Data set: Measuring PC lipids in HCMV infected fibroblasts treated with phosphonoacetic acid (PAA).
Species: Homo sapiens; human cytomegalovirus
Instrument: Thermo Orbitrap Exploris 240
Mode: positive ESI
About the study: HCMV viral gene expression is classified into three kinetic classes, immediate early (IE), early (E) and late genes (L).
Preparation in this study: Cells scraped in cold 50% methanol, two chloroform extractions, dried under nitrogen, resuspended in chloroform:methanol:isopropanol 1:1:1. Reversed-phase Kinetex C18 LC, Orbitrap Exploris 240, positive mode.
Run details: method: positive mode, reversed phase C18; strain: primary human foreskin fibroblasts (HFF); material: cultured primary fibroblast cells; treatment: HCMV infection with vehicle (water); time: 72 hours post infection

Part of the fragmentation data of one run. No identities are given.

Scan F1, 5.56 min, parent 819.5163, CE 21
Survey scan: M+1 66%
mz <- c(179.8810, 411.7993, 493.2269, 499.1849)
intensity <- c(78, 87, 88, 100)

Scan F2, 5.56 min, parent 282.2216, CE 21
mz <- c(57.0476, 90.9766, 165.8847, 191.7800, 203.0850, 247.2428, 265.2532, 278.7365, 282.2216)
intensity <- c(2, 2, 2, 2, 9, 2, 2, 2, 100)

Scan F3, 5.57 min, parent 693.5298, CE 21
mz <- c(152.1531, 173.1085, 173.1536, 174.1568, 175.1329, 184.0738, 203.0853, 231.1960, 233.1751, 363.3971, 426.3175, 685.0204, 685.5186, 693.5322)
intensity <- c(1, 1, 17, 1, 4, 4, 6, 4, 4, 1, 2, 6, 4, 100)

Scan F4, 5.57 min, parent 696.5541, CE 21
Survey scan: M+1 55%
mz <- c(102.1278, 159.0874, 184.0733, 230.1752, 361.0146, 413.2659, 424.8976)
intensity <- c(5, 4, 100, 4, 4, 46, 6)

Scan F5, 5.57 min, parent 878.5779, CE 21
mz <- c(138.0354, 294.1580, 415.1759, 446.2845, 471.2361, 527.3010, 563.2257, 581.2358, 583.3663, 619.2896, 675.3524, 731.4161, 749.4286, 878.5787)
intensity <- c(8, 7, 40, 7, 28, 39, 21, 15, 8, 16, 18, 22, 10, 100)

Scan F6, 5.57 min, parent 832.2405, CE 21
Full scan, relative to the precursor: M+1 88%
mz <- c(184.0729, 221.0845, 225.0433, 239.0950, 281.0518, 299.0622, 341.0182, 350.7729, 355.0702, 359.0279, 415.0361, 429.0877, 666.5930, 745.4773, 772.0914, 832.2387)
intensity <- c(12, 8, 7, 11, 9, 22, 8, 5, 57, 11, 8, 10, 6, 8, 6, 100)

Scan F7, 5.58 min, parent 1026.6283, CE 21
mz <- c(150.0786, 182.7918, 415.1758, 563.2247, 591.4788, 619.2862, 675.3514, 731.4146, 997.2236, 1026.6274)
intensity <- c(8, 7, 8, 40, 8, 11, 30, 54, 9, 100)

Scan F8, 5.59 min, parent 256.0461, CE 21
mz <- c(194.0092, 256.0460)
intensity <- c(53, 100)

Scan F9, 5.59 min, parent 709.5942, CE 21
mz <- c(117.0909, 129.1662, 175.1328, 184.0735, 226.2481, 310.2958, 375.0179, 406.8122, 425.3112, 684.9617, 692.5629)
intensity <- c(31, 10, 31, 26, 12, 12, 14, 12, 100, 14, 22)

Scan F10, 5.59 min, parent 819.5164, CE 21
mz <- c(98.9092, 99.8968, 184.0252, 184.0734, 189.9119, 256.0551, 577.4822)
intensity <- c(87, 98, 100, 89, 82, 92, 91)

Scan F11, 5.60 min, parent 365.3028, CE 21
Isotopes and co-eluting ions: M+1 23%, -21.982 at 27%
mz <- c(365.3025)
intensity <- c(100)

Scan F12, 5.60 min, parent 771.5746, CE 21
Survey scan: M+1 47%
mz <- c(301.1402, 381.2977, 413.2660, 414.2689, 771.5699)
intensity <- c(3, 4, 100, 3, 2)

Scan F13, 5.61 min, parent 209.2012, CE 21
mz <- c(149.0232, 167.0341, 191.0699, 209.2010)
intensity <- c(17, 2, 1, 100)

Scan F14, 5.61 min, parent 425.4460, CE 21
mz <- c(82.8682, 158.9644, 192.8636, 203.0854, 211.0789, 237.0983, 281.7366, 407.2928, 408.3008)
intensity <- c(11, 23, 12, 77, 12, 14, 12, 100, 13)

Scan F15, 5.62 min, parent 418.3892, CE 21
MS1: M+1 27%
mz <- c(103.9681, 126.0647, 139.1490)
intensity <- c(100, 89, 96)

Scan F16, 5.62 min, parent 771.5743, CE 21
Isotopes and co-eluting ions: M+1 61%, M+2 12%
mz <- c(84.0823, 147.1145, 184.0728, 248.9905, 302.1431, 335.0532, 336.3780, 381.2958, 413.2662, 414.2697, 415.2726, 437.1649, 483.2369, 730.1909)
intensity <- c(3, 4, 4, 4, 5, 3, 3, 4, 56, 100, 61, 3, 4, 4)

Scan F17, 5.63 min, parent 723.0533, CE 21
mz <- c(173.1534, 174.1574, 175.1328, 184.0732, 202.2243, 231.1958, 233.1744, 289.2356, 349.2592, 484.7807, 633.3186, 714.0391, 714.5383, 723.0537)
intensity <- c(24, 2, 6, 22, 2, 4, 7, 2, 1, 1, 1, 3, 4, 100)

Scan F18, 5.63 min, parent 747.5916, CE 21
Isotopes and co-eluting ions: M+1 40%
mz <- c(407.2940, 747.5915)
intensity <- c(1, 100)

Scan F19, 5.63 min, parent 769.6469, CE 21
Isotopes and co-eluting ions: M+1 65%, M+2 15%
mz <- c(169.0992, 256.8829, 293.1435, 307.0268, 338.1911, 341.3063, 484.3539, 485.3600, 512.0858, 696.4958, 752.5273, 769.6498)
intensity <- c(1, 1, 1, 1, 2, 1, 1, 1, 1, 1, 1, 100)

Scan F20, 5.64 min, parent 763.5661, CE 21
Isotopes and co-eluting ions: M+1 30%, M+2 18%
mz <- c(633.4983, 763.5656)
intensity <- c(1, 100)

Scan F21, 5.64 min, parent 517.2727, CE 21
mz <- c(57.9426, 64.9774, 75.8751, 97.0260, 158.9640, 203.0850, 209.2182, 381.2975, 382.3000, 415.2287)
intensity <- c(2, 3, 2, 3, 16, 13, 2, 100, 3, 3)

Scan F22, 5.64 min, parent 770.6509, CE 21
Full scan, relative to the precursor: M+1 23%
mz <- c(203.0854, 301.1418, 338.1903, 341.3046, 381.2981, 413.2662, 696.4996, 752.5229, 770.6534)
intensity <- c(5, 3, 5, 5, 3, 100, 4, 4, 58)

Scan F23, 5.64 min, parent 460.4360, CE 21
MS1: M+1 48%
mz <- c(50.9131, 76.8862, 98.8688, 103.9230, 141.8429, 240.9696, 444.6916, 455.6580)
intensity <- c(75, 83, 84, 86, 76, 79, 76, 100)

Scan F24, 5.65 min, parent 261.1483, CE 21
mz <- c(104.0367, 149.0234, 196.9124)
intensity <- c(25, 100, 26)

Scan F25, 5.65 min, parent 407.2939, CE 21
mz <- c(134.0031, 179.0540, 192.1640, 203.0851, 223.1547, 250.1652, 361.3271, 407.2942)
intensity <- c(1, 1, 1, 5, 1, 1, 4, 100)

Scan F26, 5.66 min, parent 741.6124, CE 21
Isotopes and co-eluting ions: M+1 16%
mz <- c(83.0856, 84.0264, 101.0404, 157.0667, 157.8991, 184.0730, 341.3044, 381.2987, 382.3005, 383.3047, 440.3404, 441.3382, 442.3434, 607.5664, 608.5743, 707.5988, 708.6014, 725.6096)
intensity <- c(3, 3, 5, 16, 3, 5, 18, 5, 7, 7, 5, 100, 4, 22, 4, 73, 4, 15)

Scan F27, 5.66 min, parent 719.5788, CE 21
mz <- c(184.0734, 381.2985, 719.5787)
intensity <- c(4, 1, 100)

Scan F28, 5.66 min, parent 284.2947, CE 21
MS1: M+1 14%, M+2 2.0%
mz <- c(284.2946)
intensity <- c(100)

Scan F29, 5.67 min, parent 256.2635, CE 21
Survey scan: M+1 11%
mz <- c(194.0092, 256.2632)
intensity <- c(2, 100)

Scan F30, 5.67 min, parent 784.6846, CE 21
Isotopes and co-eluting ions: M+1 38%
mz <- c(88.0545, 184.0733, 277.7959, 382.3008, 393.2969, 394.2999, 394.3475, 528.4824, 705.3932, 711.4589, 773.3802, 784.6826)
intensity <- c(2, 9, 3, 4, 6, 8, 4, 3, 3, 3, 3, 100)

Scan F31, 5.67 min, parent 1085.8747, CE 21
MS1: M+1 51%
mz <- c(1084.8750, 1085.8751)
intensity <- c(1, 100)

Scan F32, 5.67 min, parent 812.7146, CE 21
mz <- c(88.1121, 97.8635, 131.9352, 184.0733, 207.9983, 223.0336, 299.9027, 318.2907, 379.1263, 617.7671, 627.5366, 700.1995, 812.7148)
intensity <- c(100, 6, 6, 15, 28, 6, 6, 6, 7, 7, 11, 8, 92)

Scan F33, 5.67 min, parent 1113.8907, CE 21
mz <- c(220.8628, 223.7526, 225.2059, 318.7404, 470.9648, 486.7885, 557.1830, 847.6281, 939.3732, 993.4014, 1113.8875)
intensity <- c(1, 1, 1, 1, 1, 1, 1, 1, 1, 1, 100)

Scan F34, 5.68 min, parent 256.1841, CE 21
mz <- c(194.0093, 256.1842)
intensity <- c(8, 100)

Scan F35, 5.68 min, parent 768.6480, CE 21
mz <- c(111.0479, 117.0909, 132.1446, 143.0568, 175.1333, 184.0735, 193.0356, 264.9558, 309.9720, 456.9034, 480.0616, 483.3512, 484.3561, 497.6852, 615.8981, 640.7490, 751.6093, 768.6464)
intensity <- c(16, 24, 11, 12, 27, 21, 13, 13, 13, 14, 13, 38, 24, 14, 13, 16, 28, 100)

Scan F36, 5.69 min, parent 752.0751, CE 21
mz <- c(173.1534, 174.1569, 175.1327, 184.0730, 231.1956, 233.1745, 413.2666, 414.2678, 425.9963, 477.5143, 483.3546, 484.3562, 743.0586, 743.5568, 752.0737)
intensity <- c(20, 3, 4, 5, 7, 6, 3, 4, 2, 3, 3, 4, 7, 5, 100)

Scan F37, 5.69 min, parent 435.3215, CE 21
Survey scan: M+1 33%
mz <- c(50.9755, 71.0854, 149.0235, 167.0340, 278.3184, 307.3210, 355.8050, 391.2852)
intensity <- c(23, 24, 100, 39, 22, 22, 30, 93)

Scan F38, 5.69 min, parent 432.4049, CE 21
mz <- c(89.0596, 98.9841, 158.9640, 321.3969, 360.4052)
intensity <- c(72, 100, 60, 65, 59)

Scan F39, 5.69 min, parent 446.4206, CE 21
mz <- c(66.9169, 85.9549, 164.9438, 215.8752, 305.9659, 360.0291, 369.4371, 399.2206)
intensity <- c(81, 92, 82, 89, 99, 100, 91, 88)

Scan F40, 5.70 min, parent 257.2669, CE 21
mz <- c(73.9689, 77.0057, 195.0124, 196.0056, 257.2669)
intensity <- c(1, 1, 1, 1, 100)

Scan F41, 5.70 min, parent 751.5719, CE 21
mz <- c(157.1887, 173.1537, 184.0742, 226.0254, 231.1956, 233.1743, 325.2309, 362.7633, 393.1664, 413.2666, 414.2695, 743.0599, 743.5591, 751.5714)
intensity <- c(2, 12, 3, 2, 5, 2, 3, 3, 2, 6, 5, 4, 3, 100)

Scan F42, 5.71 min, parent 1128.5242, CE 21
mz <- c(148.2604, 178.2304, 206.9076, 696.2598)
intensity <- c(87, 88, 85, 100)

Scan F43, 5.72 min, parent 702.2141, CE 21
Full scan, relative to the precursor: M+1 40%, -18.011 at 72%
mz <- c(154.1696, 223.0637, 281.0503, 285.0103, 297.0815, 299.0613, 341.0177, 355.0703, 359.0284, 371.1015, 429.0888, 445.1201, 625.0302, 631.6966, 667.1747, 702.2119)
intensity <- c(9, 33, 12, 14, 12, 29, 16, 100, 35, 65, 58, 46, 12, 11, 16, 64)

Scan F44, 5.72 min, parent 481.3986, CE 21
mz <- c(60.0667, 71.9795, 88.1122, 203.0853, 283.1724, 341.8079, 363.7901, 413.2664, 422.8407)
intensity <- c(17, 19, 71, 100, 19, 18, 24, 41, 23)

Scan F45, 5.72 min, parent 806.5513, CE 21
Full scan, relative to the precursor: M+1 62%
mz <- c(89.9575, 96.0905, 184.0733, 203.0850, 239.1828, 257.9934, 301.1412, 305.0324, 357.3846, 413.2665, 414.2694, 415.2725, 416.2755, 619.2899, 649.0212, 806.5552)
intensity <- c(3, 3, 9, 15, 3, 3, 4, 3, 3, 40, 100, 92, 36, 3, 3, 15)

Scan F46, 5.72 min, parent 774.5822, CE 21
mz <- c(86.0430, 87.0605, 135.1139, 184.0731, 320.2499, 413.2651, 414.2698, 427.0180, 464.4218, 503.5247)
intensity <- c(13, 14, 14, 100, 17, 22, 20, 17, 15, 18)

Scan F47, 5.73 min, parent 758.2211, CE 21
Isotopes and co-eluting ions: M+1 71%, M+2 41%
mz <- c(100.0806, 149.0449, 167.0554, 184.0733, 221.0841, 225.0434, 239.0951, 281.0514, 299.0617, 341.0191, 344.9752, 355.0698, 359.0285, 413.2644, 415.0358, 429.0898, 497.8709, 503.1068, 758.2211)
intensity <- c(2, 5, 5, 24, 9, 5, 7, 11, 37, 7, 4, 12, 16, 3, 16, 14, 3, 11, 100)

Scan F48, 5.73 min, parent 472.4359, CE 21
mz <- c(53.9324, 80.9478, 82.9450, 102.1277, 145.1850, 174.7830, 197.9070, 272.8804, 338.8562, 414.2702)
intensity <- c(10, 17, 15, 100, 12, 12, 12, 11, 10, 31)

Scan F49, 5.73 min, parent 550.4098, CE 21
mz <- c(80.9479, 130.9213, 221.9611, 335.0504)
intensity <- c(70, 72, 100, 69)

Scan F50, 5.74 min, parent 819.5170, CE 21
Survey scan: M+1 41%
mz <- c(122.1366, 158.9647, 184.0734, 243.2540, 413.2658, 414.1832, 486.9991, 654.8846, 695.5677)
intensity <- c(18, 20, 37, 18, 100, 18, 17, 18, 18)

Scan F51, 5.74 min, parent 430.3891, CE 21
mz <- c(60.0808, 158.9640, 180.1112, 197.9004, 360.0294, 430.3880)
intensity <- c(100, 91, 7, 8, 11, 38)

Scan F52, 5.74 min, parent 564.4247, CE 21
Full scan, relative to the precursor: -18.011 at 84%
mz <- c(83.1109, 89.9211, 203.0853, 251.9721, 320.0324, 436.8681, 468.7673, 512.8730, 553.2533)
intensity <- c(18, 17, 100, 20, 18, 19, 20, 16, 17)

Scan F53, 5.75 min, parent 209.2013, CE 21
mz <- c(135.0804, 149.0233, 150.0266, 167.0340, 209.2011)
intensity <- c(1, 28, 1, 4, 100)

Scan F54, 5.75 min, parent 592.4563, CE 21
mz <- c(116.0509, 177.2220, 178.8299, 331.8209, 346.7657, 401.2602)
intensity <- c(95, 95, 89, 100, 90, 90)

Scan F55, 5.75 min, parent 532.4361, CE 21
mz <- c(68.0953, 77.0431, 141.8953, 142.1227, 155.1951, 166.8195, 178.0698, 250.2033, 378.3766, 389.4107, 413.2662, 456.5594)
intensity <- c(10, 10, 10, 100, 10, 11, 11, 12, 11, 10, 24, 14)

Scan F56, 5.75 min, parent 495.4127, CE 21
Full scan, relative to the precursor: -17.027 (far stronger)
mz <- c(56.0488, 74.0787, 102.1277, 103.1311, 295.2408, 317.8754, 417.2820)
intensity <- c(12, 14, 100, 65, 13, 13, 13)

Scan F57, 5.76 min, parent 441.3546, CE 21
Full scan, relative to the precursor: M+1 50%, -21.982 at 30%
mz <- c(441.3546)
intensity <- c(100)

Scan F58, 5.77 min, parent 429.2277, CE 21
mz <- c(72.0827, 202.7668, 235.8773, 277.9964, 359.0286)
intensity <- c(53, 63, 57, 53, 100)

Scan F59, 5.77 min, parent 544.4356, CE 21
mz <- c(88.1120, 105.0701, 129.0856, 154.1594, 329.4045, 414.2686)
intensity <- c(91, 69, 74, 98, 73, 100)

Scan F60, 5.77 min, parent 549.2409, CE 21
mz <- c(59.8938, 72.8953, 159.1133, 258.3018, 385.2792, 413.2648, 450.3073, 465.9892)
intensity <- c(20, 23, 21, 19, 21, 100, 19, 22)

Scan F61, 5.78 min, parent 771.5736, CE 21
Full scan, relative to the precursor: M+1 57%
mz <- c(116.1421, 184.0735, 239.0950, 278.3325, 319.8849, 362.9268, 381.2975, 413.2661, 414.2700, 494.2468, 683.9326, 721.9335)
intensity <- c(4, 5, 3, 3, 4, 5, 6, 100, 4, 4, 4, 4)

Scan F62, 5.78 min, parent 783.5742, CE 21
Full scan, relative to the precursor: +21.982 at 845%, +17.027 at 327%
mz <- c(135.8504, 178.0967, 184.0734, 203.0855, 313.0408, 393.2971, 413.2661, 460.8671, 567.9066, 783.5723)
intensity <- c(5, 5, 16, 30, 5, 100, 47, 5, 5, 7)

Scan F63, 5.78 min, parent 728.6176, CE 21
mz <- c(86.0603, 89.0599, 108.0798, 131.0008, 133.0857, 184.0739, 270.8916, 358.9355, 494.9016, 659.6816)
intensity <- c(34, 100, 33, 34, 49, 46, 31, 33, 38, 38)
